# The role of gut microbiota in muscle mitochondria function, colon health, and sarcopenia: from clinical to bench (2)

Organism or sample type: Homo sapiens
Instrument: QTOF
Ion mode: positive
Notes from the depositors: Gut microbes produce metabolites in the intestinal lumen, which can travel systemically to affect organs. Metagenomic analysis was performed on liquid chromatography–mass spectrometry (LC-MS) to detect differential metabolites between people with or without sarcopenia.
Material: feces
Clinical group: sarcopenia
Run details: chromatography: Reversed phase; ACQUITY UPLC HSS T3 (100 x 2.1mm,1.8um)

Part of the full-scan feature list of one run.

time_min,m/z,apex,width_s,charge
1.28,274.107,7.7e2,6,-
1.28,82.015,4.3e2,6,-
1.28,251.075,4.2e2,2,-
1.28,96.044,3.6e2,2,-
1.28,257.977,3.5e2,3,-
1.28,189.992,2.9e2,2,-
1.29,209.129,6.5e2,14,-
1.29,226.108,5.6e2,6,-
1.29,204.008,5.3e2,2,-
1.29,200.103,4.9e2,4,-
1.29,110.035,4.4e2,4,-
1.29,192.018,3.0e2,2,-
1.30,307.044,1.3e3,4,-
1.30,173.066,8.5e2,3,-
1.30,301.295,5.3e2,6,-
1.30,267.056,4.7e2,2,-
1.30,218.139,4.4e2,6,-
1.30,159.029,4.1e2,3,-
1.30,234.088,3.2e2,3,-
1.31,138.092,4.6e2,5,-
1.31,74.060,1.0e3,5,-
1.32,212.094,6.9e2,2,-
1.32,111.055,6.2e2,4,-
1.32,280.165,5.2e2,3,-
1.33,284.098,8.2e2,4,-
1.33,230.223,4.4e2,4,-
1.33,254.160,3.9e2,3,-
1.34,185.092,1.1e3,6,-
1.34,131.117,4.3e2,10,-
1.34,65.994,3.1e2,4,-
1.35,198.088,8.0e2,7,-
1.35,300.147,5.1e2,11,-
1.35,189.124,3.7e2,2,-
1.35,118.921,3.3e2,11,-
1.35,210.112,3.0e2,2,-
1.35,141.066,2.7e2,3,-
1.36,182.080,5.1e2,5,-
1.36,196.952,4.7e2,42,-
1.36,212.099,4.5e2,3,-
1.36,114.091,3.9e2,16,-
1.36,164.107,3.6e2,7,-
1.37,166.134,3.6e2,19,-
1.37,211.917,2.8e2,5,-
1.38,89.108,3.2e2,3,-
1.39,88.076,4.1e2,5,-
1.39,110.060,4.0e2,4,-
1.39,84.000,3.1e2,3,-
1.39,127.956,2.6e2,3,-
1.40,182.091,5.1e2,4,-
1.41,168.064,3.8e2,2,-
1.42,267.097,9.4e2,5,-
1.42,229.118,4.4e2,4,-
1.42,224.127,4.2e2,5,-
1.42,265.155,4.1e2,6,-
1.42,126.999,3.0e2,6,-
1.43,150.055,5.9e2,6,-
1.43,283.165,4.0e2,7,-
1.43,247.165,3.3e2,4,-
1.43,210.076,2.8e2,3,-
1.44,136.930,1.1e3,35,-
1.44,161.136,3.3e2,8,-
1.45,126.091,6.4e2,5,-
1.45,211.916,2.9e2,3,-
1.46,225.121,1.1e3,5,-
1.47,143.019,5.9e2,49,-
1.47,213.134,5.9e2,8,-
1.47,404.192,5.7e2,5,-
1.47,61.527,4.1e2,6,-
1.49,188.107,6.4e2,8,-
1.49,127.956,3.1e2,4,-
1.50,95.061,1.3e3,7,-
1.50,105.045,5.8e2,9,-
1.50,150.077,3.8e2,3,-
1.50,112.087,1.0e3,7,-
1.51,173.079,3.1e2,3,-
1.51,262.981,2.8e2,3,-
1.52,94.041,4.4e2,29,-
1.52,122.965,2.4e2,4,-
1.53,155.081,6.1e2,4,-
1.53,230.151,3.1e2,3,-
1.54,174.149,3.0e2,6,-
1.54,84.000,2.6e2,5,-
1.55,205.969,8.7e2,4,-
1.55,246.995,5.2e2,4,-
1.55,287.971,4.6e2,3,-
1.55,69.516,3.5e2,9,-
1.55,159.971,3.4e2,4,-
1.55,104.058,3.3e2,6,-
1.55,204.102,1.2e3,8,-
1.55,283.983,3.0e2,2,-
1.56,174.051,3.7e2,4,-
1.57,157.974,7.6e2,48,-
1.57,128.107,4.3e2,12,-
1.57,210.075,4.0e2,4,-
1.57,128.951,3.8e2,22,-
1.57,194.118,3.4e2,9,-
1.57,164.071,3.2e2,4,-
1.57,61.527,3.1e2,9,-
1.57,213.087,2.9e2,5,-
1.58,215.990,3.8e2,26,-
